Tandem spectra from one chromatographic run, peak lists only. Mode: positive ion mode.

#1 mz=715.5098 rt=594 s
99.083	23
115.078	21
117.094	55
133.089	19
157.126	25
175.137	46
233.181	20
389.259	23
447.304	34
505.347	29
563.390	25
621.430	24
679.473	25
711.470	21
711.816	79
712.152	100
712.485	82
712.818	27

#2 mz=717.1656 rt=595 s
99.084	2
115.079	1
117.094	3
133.090	2
157.127	2
175.138	2
233.181	2
389.261	2
447.304	2
454.293	1
505.346	2
541.357	1
563.389	2
621.435	2
679.478	2
711.469	1
715.478	2
717.163	100

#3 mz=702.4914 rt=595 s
99.083	2
108.089	1
115.078	2
117.094	4
133.089	2
157.126	2
175.137	3
233.181	2
389.260	2
403.258	1
447.303	2
490.322	1
505.345	2
519.345	1
563.391	2
621.431	1
700.715	1
702.486	100

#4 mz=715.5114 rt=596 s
115.079	18
117.094	39
133.090	17
157.126	18
175.137	31
233.181	17
389.259	24
447.303	31
454.292	17
505.346	27
563.390	20
621.432	21
679.476	23
711.475	23
711.818	75
712.152	100
712.487	72
712.821	28

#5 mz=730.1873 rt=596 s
117.094	29
157.126	13
175.138	19
233.180	13
389.255	25
418.264	12
447.299	30
476.306	15
505.341	32
534.351	14
563.386	25
621.431	25
679.475	22
697.449	13
726.494	94
726.828	100
727.164	74
727.495	33

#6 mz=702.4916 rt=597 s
87.047	1
99.083	2
115.079	1
117.095	4
133.090	1
157.126	2
175.139	3
233.182	1
389.260	2
432.282	1
447.305	3
461.303	2
505.350	2
519.345	1
563.390	2
621.436	2
679.477	2
702.489	100

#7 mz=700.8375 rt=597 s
99.084	19
115.079	19
117.094	39
157.127	22
175.138	37
389.262	30
432.282	18
447.304	31
461.304	18
490.324	20
505.349	28
563.390	25
621.435	20
679.480	23
697.144	65
697.479	100
697.813	71
698.148	25

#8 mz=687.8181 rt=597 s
87.047	1
99.084	2
108.089	1
115.079	2
117.095	5
133.089	2
157.127	2
175.138	5
233.181	3
389.261	3
391.242	1
447.303	3
449.284	1
505.347	2
563.392	2
621.432	2
679.478	2
687.812	100

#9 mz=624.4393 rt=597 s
117.094	2
389.261	2
393.982	2
413.989	2
415.984	1
433.290	2
447.306	2
455.999	2
476.005	2
478.002	4
505.348	2
540.021	12
541.026	1
549.376	1
558.033	4
621.435	2
622.045	100
624.437	85

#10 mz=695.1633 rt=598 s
117.095	100
133.090	39
157.127	44
175.138	77
233.181	47
389.261	63
403.258	48
409.276	44
432.282	43
447.304	76
461.302	49
490.323	52
505.348	63
519.347	41
563.390	48
621.433	46
679.479	48
693.468	100

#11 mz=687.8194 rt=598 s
87.047	2
99.083	2
115.079	2
117.095	4
157.128	2
175.139	3
233.182	2
389.264	3
391.242	2
410.269	1
447.305	3
468.312	2
505.350	2
563.392	2
621.437	2
679.480	2
681.464	1
687.816	100

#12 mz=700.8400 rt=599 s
117.095	31
157.127	12
175.139	23
389.264	19
403.259	12
432.283	14
447.306	27
461.305	16
490.327	18
505.350	22
519.348	14
563.394	19
621.438	22
679.481	19
697.148	64
697.482	100
697.816	64
698.150	28

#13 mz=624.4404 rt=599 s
117.095	2
175.138	2
389.262	2
393.984	3
413.990	2
415.986	2
433.291	2
447.308	2
456.000	2
476.010	2
478.004	5
505.351	2
540.022	11
541.023	2
558.034	4
621.438	2
622.047	100
624.440	82

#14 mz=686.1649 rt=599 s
117.095	52
157.127	28
175.139	39
233.182	29
389.263	41
447.306	46
468.312	26
505.350	41
563.394	32
621.438	34
679.482	38
682.469	79
682.713	79
682.805	100
682.964	65
683.140	70
683.214	41
683.469	47

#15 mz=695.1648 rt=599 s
99.084	42
115.079	40
117.095	84
175.139	67
233.183	45
377.227	43
389.263	84
403.260	46
432.283	50
438.301	39
447.307	100
461.305	50
490.326	49
505.351	65
563.395	66
621.438	47
679.482	51
693.472	76

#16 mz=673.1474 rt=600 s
87.048	2
99.084	2
108.090	2
115.080	2
117.095	5
157.128	2
175.139	3
233.184	2
389.264	3
405.262	2
417.280	2
446.299	2
447.308	4
505.352	3
563.396	3
621.440	2
671.458	8
673.142	100

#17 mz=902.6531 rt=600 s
117.096	3
157.109	1
157.128	1
175.139	2
186.130	2
233.183	1
389.265	2
447.310	3
505.353	3
563.397	3
621.440	3
679.484	3
680.488	1
737.527	3
738.532	1
795.571	2
853.615	2
902.653	100

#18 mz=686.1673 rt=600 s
117.096	33
175.139	28
389.265	28
439.292	20
447.309	35
497.337	22
505.352	27
563.396	26
621.441	24
679.484	22
681.463	22
682.474	68
682.715	26
682.809	100
682.967	28
683.143	71
683.216	23
683.475	35

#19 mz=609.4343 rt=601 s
117.096	2
175.139	2
313.210	1
331.219	1
351.238	1
371.255	1
380.257	2
389.265	4
409.282	2
438.303	2
438.805	1
447.308	4
467.325	2
496.346	2
505.354	3
525.365	1
563.398	4
609.432	100

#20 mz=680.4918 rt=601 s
117.096	94
175.139	83
233.183	50
381.249	45
389.267	79
391.244	47
409.281	56
410.272	49
438.302	49
439.293	65
447.309	100
449.289	47
467.323	46
468.315	71
497.338	48
505.351	66
563.395	53
621.439	50

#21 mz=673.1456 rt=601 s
117.096	3
157.129	1
175.139	3
233.183	1
388.258	1
389.265	3
409.280	1
417.280	2
446.301	2
447.308	3
475.321	2
504.343	2
505.352	3
563.396	2
621.440	2
637.435	1
671.459	4
673.143	100

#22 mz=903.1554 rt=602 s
117.096	2
175.139	2
186.131	2
233.183	1
389.265	2
447.309	3
505.352	3
563.396	3
621.440	3
679.484	3
680.488	1
737.527	3
738.531	1
795.571	2
796.574	1
853.615	2
901.646	2
903.156	100

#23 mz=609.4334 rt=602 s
117.096	2
175.140	1
313.210	1
331.223	1
351.238	1
371.253	1
380.261	2
389.267	3
409.281	2
438.303	2
447.309	5
448.312	1
467.326	2
496.348	2
505.354	3
563.397	3
564.403	1
609.433	100

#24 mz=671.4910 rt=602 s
117.095	90
157.128	48
175.140	81
233.183	42
388.258	43
389.264	78
405.260	41
417.279	48
446.301	51
447.309	100
475.322	48
504.345	59
505.352	76
563.397	66
621.440	65
637.434	39
668.135	72
668.466	43

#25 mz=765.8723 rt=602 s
99.084	1
115.080	1
117.096	3
133.091	1
157.128	1
175.140	3
233.184	1
389.263	2
440.282	1
447.306	2
505.350	2
527.350	1
556.369	1
563.393	2
621.438	2
679.482	2
737.528	2
765.870	100

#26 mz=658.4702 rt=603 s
115.079	2
117.096	3
157.128	1
175.140	3
389.266	3
395.266	1
419.276	2
424.285	2
447.309	4
453.310	2
477.319	2
482.330	1
505.353	3
563.396	3
593.407	2
621.439	2
651.453	2
658.466	100

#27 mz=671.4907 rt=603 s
117.096	59
175.139	50
313.210	31
389.265	60
405.262	32
417.278	38
446.300	46
447.308	80
475.321	46
504.345	41
505.351	65
521.343	30
563.395	66
621.440	54
637.434	37
667.799	52
668.132	100
668.466	66

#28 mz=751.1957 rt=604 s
87.048	1
99.084	1
115.080	1
117.096	3
133.091	1
157.128	1
175.139	2
233.183	1
349.197	1
389.260	2
447.303	2
505.347	2
534.356	1
563.387	2
621.434	2
679.477	2
737.525	1
751.194	100

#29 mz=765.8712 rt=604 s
99.084	1
117.095	3
157.128	1
175.139	2
233.184	1
389.265	2
440.282	1
447.305	2
498.324	1
505.350	3
527.348	2
556.368	1
563.394	2
585.391	1
621.439	2
679.482	2
737.526	2
765.870	100

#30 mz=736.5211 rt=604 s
87.048	1
99.085	1
115.080	1
117.096	3
133.091	1
157.128	1
175.139	3
177.118	1
233.183	1
389.264	1
425.277	1
447.308	2
497.337	1
505.352	1
563.394	1
621.440	1
679.481	1
736.518	100

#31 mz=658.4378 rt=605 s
117.090	2
175.131	2
361.217	1
389.248	3
395.247	1
409.260	2
419.258	2
424.268	1
438.281	1
447.288	3
453.289	2
477.298	1
482.309	2
505.329	2
563.370	2
621.412	2
651.422	2
658.436	100

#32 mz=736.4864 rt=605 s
99.080	1
115.075	1
117.090	3
133.085	1
157.121	1
175.131	2
233.173	1
389.246	1
425.257	1
447.288	2
454.277	1
483.299	1
505.329	1
512.321	1
563.370	2
621.413	1
679.454	1
736.484	100

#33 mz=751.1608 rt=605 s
99.080	2
115.075	1
117.090	3
157.120	1
175.131	2
233.172	1
389.244	2
418.250	1
447.282	3
476.288	1
505.321	2
534.331	1
563.363	3
592.374	1
621.404	2
679.448	2
737.491	2
751.159	100

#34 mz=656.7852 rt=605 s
117.090	93
175.131	71
389.247	75
395.247	46
409.261	54
419.257	50
424.267	54
438.281	51
447.287	100
453.288	53
477.298	46
482.308	43
505.328	74
535.337	44
563.370	52
593.380	45
621.410	69
651.423	58

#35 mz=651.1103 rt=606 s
117.090	55
175.132	45
361.217	31
380.240	30
389.246	51
395.248	37
409.260	26
419.258	34
424.266	35
438.283	29
447.287	57
453.286	44
477.298	35
482.308	44
505.330	29
563.370	29
593.383	26
649.414	100

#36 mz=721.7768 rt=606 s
99.076	1
115.069	1
117.084	3
133.078	1
157.113	1
175.122	3
233.162	1
389.227	2
447.267	2
505.304	2
563.340	2
621.381	1
679.418	1
718.921	3
719.172	4
719.424	4
719.672	2
721.773	100

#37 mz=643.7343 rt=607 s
99.076	1
115.069	2
117.084	3
175.122	3
375.213	2
389.228	3
409.243	2
431.253	2
433.251	2
447.266	4
460.273	2
489.288	2
491.290	2
505.304	3
563.343	3
607.364	2
621.382	2
643.729	100

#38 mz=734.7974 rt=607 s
99.075	17
117.085	36
157.113	18
175.122	29
389.228	21
425.236	18
447.265	30
454.256	18
483.274	18
505.304	25
512.292	17
563.341	22
621.380	22
679.420	20
731.105	97
731.439	100
731.773	76
732.108	31

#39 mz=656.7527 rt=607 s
117.084	87
157.114	54
175.123	69
371.220	48
389.228	100
395.227	65
409.240	53
419.235	64
424.245	75
438.259	53
447.267	98
453.266	60
482.287	57
505.304	97
535.312	48
563.342	85
621.380	80
651.387	68

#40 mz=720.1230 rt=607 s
115.070	15
117.084	35
133.078	17
157.113	14
175.123	29
233.161	18
389.228	20
447.266	24
461.264	15
505.304	20
519.301	14
563.343	18
621.380	18
679.420	18
716.431	78
716.765	100
717.099	68
717.433	32

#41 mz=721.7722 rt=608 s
99.074	1
115.068	1
117.084	2
175.122	2
389.226	2
432.242	1
447.263	2
461.261	1
490.280	1
505.301	2
519.299	1
563.340	2
621.378	1
679.415	2
718.919	1
719.170	2
719.422	2
721.770	100

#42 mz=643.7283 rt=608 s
117.083	2
175.123	1
375.212	2
389.227	3
402.234	1
409.240	1
431.252	2
433.249	2
438.257	1
447.263	3
460.271	2
489.287	2
491.286	1
505.301	2
563.340	2
607.364	1
621.377	2
643.726	100

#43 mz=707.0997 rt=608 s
99.074	1
115.068	1
117.084	3
133.078	1
157.113	2
175.122	3
233.160	1
389.227	2
410.231	1
439.249	1
447.262	2
468.269	1
505.303	2
563.339	2
621.379	2
679.415	1
681.397	1
707.096	100

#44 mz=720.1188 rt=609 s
115.068	15
117.084	28
175.122	26
389.227	19
432.242	16
447.265	26
461.261	15
490.279	17
505.302	22
519.297	14
548.316	14
563.339	18
621.377	20
679.415	20
716.427	88
716.761	100
717.095	68
717.430	25

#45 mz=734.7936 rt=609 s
117.084	29
157.113	18
175.122	25
389.227	27
425.235	17
447.264	27
454.253	18
483.273	21
505.301	25
512.291	18
541.309	17
563.340	23
621.377	23
679.416	27
731.102	88
731.436	100
731.770	64
732.104	25

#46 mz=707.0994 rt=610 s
115.069	1
117.084	3
157.112	1
175.122	2
233.160	1
389.227	2
409.242	1
410.231	1
438.257	1
447.264	2
468.270	2
497.290	1
505.301	2
526.307	1
563.341	2
621.380	2
679.417	2
707.097	100

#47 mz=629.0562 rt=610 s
115.069	1
117.084	3
175.122	2
233.161	1
313.179	1
331.188	1
380.221	2
389.226	4
409.241	2
438.259	3
447.264	5
467.280	2
496.297	2
505.302	3
563.341	3
621.378	3
627.368	3
629.052	100

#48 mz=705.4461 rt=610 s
117.084	49
175.122	31
389.226	32
409.239	21
410.232	21
439.251	22
447.264	39
468.269	24
497.288	22
505.302	27
563.340	26
621.377	24
679.417	29
681.400	21
701.754	77
702.087	100
702.422	65
702.757	24

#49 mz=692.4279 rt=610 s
87.040	1
99.075	1
115.069	2
117.084	3
133.079	1
157.112	2
175.122	3
233.160	2
389.228	2
438.258	1
446.257	2
447.264	3
475.275	1
505.302	2
563.341	2
621.378	2
679.418	2
692.422	100

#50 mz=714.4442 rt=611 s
115.068	41
117.084	100
157.113	39
175.122	71
380.221	38
389.227	52
403.223	47
409.240	41
432.242	46
438.260	45
447.265	74
461.261	47
490.281	61
505.302	52
519.299	46
563.342	40
621.380	59
679.416	42

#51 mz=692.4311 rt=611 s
99.076	1
115.070	1
117.085	3
157.114	1
175.124	2
388.223	1
389.230	2
417.243	2
438.264	1
446.259	1
447.268	3
475.279	2
504.299	1
505.309	2
563.345	2
621.384	2
679.421	2
692.428	100

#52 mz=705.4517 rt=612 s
117.085	36
175.124	27
233.162	21
389.230	27
409.243	22
410.236	22
439.255	23
447.269	38
468.273	27
497.294	22
505.307	26
563.345	27
621.384	29
679.422	27
701.760	78
702.094	100
702.429	70
702.762	22

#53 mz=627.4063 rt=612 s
117.085	48
175.124	40
233.162	28
313.182	31
331.190	28
371.221	27
380.226	43
389.230	81
409.245	54
438.263	54
447.269	100
467.284	50
467.786	27
496.301	42
505.308	77
563.346	67
564.349	25
621.383	66

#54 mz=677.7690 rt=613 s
115.071	2
117.087	4
175.126	4
233.165	2
389.236	3
424.254	2
447.275	3
453.275	2
482.295	2
505.314	3
563.354	2
621.395	2
674.911	8
675.163	10
675.413	9
675.664	5
675.915	3
677.763	100

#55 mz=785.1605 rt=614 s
99.077	1
115.071	1
117.087	2
133.081	1
157.116	1
175.126	2
233.166	1
389.233	1
447.272	1
469.267	1
505.306	1
527.308	1
556.327	1
563.352	1
621.391	2
679.430	1
737.470	1
785.159	100

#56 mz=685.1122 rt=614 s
117.087	100
175.126	65
233.166	52
380.231	49
388.227	56
389.236	79
405.231	41
409.250	56
417.248	60
438.269	51
446.268	71
447.275	91
463.270	42
475.287	73
504.306	55
505.315	76
563.352	57
621.393	49

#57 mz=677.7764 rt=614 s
117.089	3
175.129	2
389.241	2
419.251	2
424.262	2
447.282	3
453.283	2
482.301	2
505.323	2
511.322	1
563.363	2
621.401	2
651.410	1
674.920	3
675.173	5
675.422	5
675.674	3
677.773	100

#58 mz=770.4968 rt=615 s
99.078	1
115.073	1
117.088	2
133.083	1
157.118	1
175.128	2
233.169	1
389.233	1
447.277	2
476.284	1
505.313	2
563.354	1
592.365	1
621.397	1
679.440	1
737.481	1
755.461	1
770.495	100

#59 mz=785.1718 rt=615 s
117.088	2
175.129	2
389.241	2
411.236	1
440.256	1
447.278	2
469.276	1
498.296	1
505.320	1
527.316	1
556.337	2
563.361	2
585.353	1
614.376	2
621.399	2
679.443	2
737.481	2
785.170	100

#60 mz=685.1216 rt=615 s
117.088	100
175.129	83
233.169	54
380.235	50
388.233	55
389.241	81
405.237	56
409.257	60
417.253	59
438.275	52
446.274	68
447.280	97
467.295	54
475.293	66
505.322	76
563.362	62
621.405	54
679.440	51

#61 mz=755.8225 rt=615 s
99.079	1
115.073	1
117.088	2
133.083	1
157.118	1
175.129	2
233.168	1
389.241	1
446.271	1
447.279	1
468.285	1
505.323	1
512.309	1
563.360	1
621.403	1
679.444	1
737.484	1
755.821	100

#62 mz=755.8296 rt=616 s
87.043	1
99.079	1
115.074	1
117.089	3
133.084	1
157.120	1
175.130	2
233.171	1
389.246	1
447.286	1
483.296	1
505.328	1
512.316	1
563.367	1
621.409	1
679.450	1
737.490	1
755.828	100

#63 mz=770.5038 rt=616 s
99.079	1
117.089	2
157.120	1
175.130	2
389.241	2
418.248	1
438.281	1
447.279	2
476.289	1
505.320	2
534.329	1
563.361	2
592.368	1
621.402	2
679.447	2
737.487	2
755.469	1
770.503	100

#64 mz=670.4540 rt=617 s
117.090	95
175.131	61
361.214	46
380.240	48
389.246	72
395.246	58
409.260	68
419.255	65
424.265	67
438.281	51
447.286	100
453.286	73
467.303	48
477.296	52
482.306	69
505.328	54
563.369	44
621.409	46

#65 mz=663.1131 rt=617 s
108.085	2
115.074	2
117.090	4
157.121	2
175.131	3
375.229	2
389.246	2
402.253	2
431.272	2
433.271	2
438.281	2
447.287	3
460.291	2
505.329	3
563.366	3
607.394	2
621.409	3
663.105	100

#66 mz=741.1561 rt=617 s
87.043	1
99.080	1
115.074	1
117.090	2
133.084	1
157.119	1
175.131	2
233.171	2
417.257	1
432.263	1
446.277	1
447.287	2
490.305	1
505.326	1
621.408	1
679.453	1
737.489	1
741.153	100

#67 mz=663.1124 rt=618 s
117.090	3
157.121	2
175.132	2
375.232	2
389.249	2
409.263	2
431.275	2
433.274	2
447.289	3
460.297	2
489.318	2
491.314	2
505.331	2
518.339	1
563.372	2
607.398	2
621.413	2
663.109	100

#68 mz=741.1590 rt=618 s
99.080	1
115.074	1
117.090	2
133.085	1
157.121	1
175.131	2
233.173	1
389.248	1
432.264	1
447.288	1
461.285	1
490.307	1
505.328	1
563.372	1
621.412	1
679.454	1
737.493	1
741.157	100

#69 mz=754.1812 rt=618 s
117.090	29
157.121	19
175.131	25
389.247	21
425.259	20
447.287	24
454.279	18
483.299	23
505.328	25
541.340	19
563.373	20
621.414	21
679.452	24
737.494	23
750.489	98
750.823	100
751.157	61
751.493	29

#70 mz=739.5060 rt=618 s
117.090	25
157.120	15
175.131	19
233.173	13
389.247	14
447.288	17
461.286	13
505.329	14
548.348	13
563.367	12
621.411	14
679.453	15
735.479	12
735.813	100
736.148	93
736.483	66
736.815	25
737.491	17

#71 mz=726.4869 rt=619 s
99.080	1
115.075	1
117.091	3
157.122	1
175.132	2
233.173	1
389.250	1
447.289	2
497.316	1
505.330	1
563.373	1
621.413	1
679.456	1
722.717	1
722.967	3
723.218	2
723.471	2
726.484	100

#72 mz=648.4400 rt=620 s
117.090	4
175.133	3
233.173	2
313.198	1
371.239	2
380.243	2
389.250	4
409.264	3
438.284	3
438.785	2
447.291	5
448.294	2
467.306	3
496.328	2
505.331	4
563.373	3
621.415	4
648.436	100

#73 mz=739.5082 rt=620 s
117.091	27
175.132	20
389.249	17
403.247	13
432.269	15
447.290	21
461.290	16
490.308	16
505.331	19
519.330	16
563.373	14
621.414	17
679.455	18
735.816	100
736.150	85
736.484	56
736.819	24
737.495	21

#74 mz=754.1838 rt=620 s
117.091	39
175.132	31
389.249	27
409.263	26
447.290	32
454.280	27
483.301	26
505.332	29
512.321	30
563.372	33
621.415	29
679.455	34
711.449	24
737.498	33
750.492	99
750.826	100
751.161	56
751.496	28

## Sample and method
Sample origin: Mus musculus
Acquired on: maXis
Preparation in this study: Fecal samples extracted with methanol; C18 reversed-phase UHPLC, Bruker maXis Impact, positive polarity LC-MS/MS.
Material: feces
Method: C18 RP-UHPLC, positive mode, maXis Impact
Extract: methanol
Title: SEED Mouse Fecal
Repository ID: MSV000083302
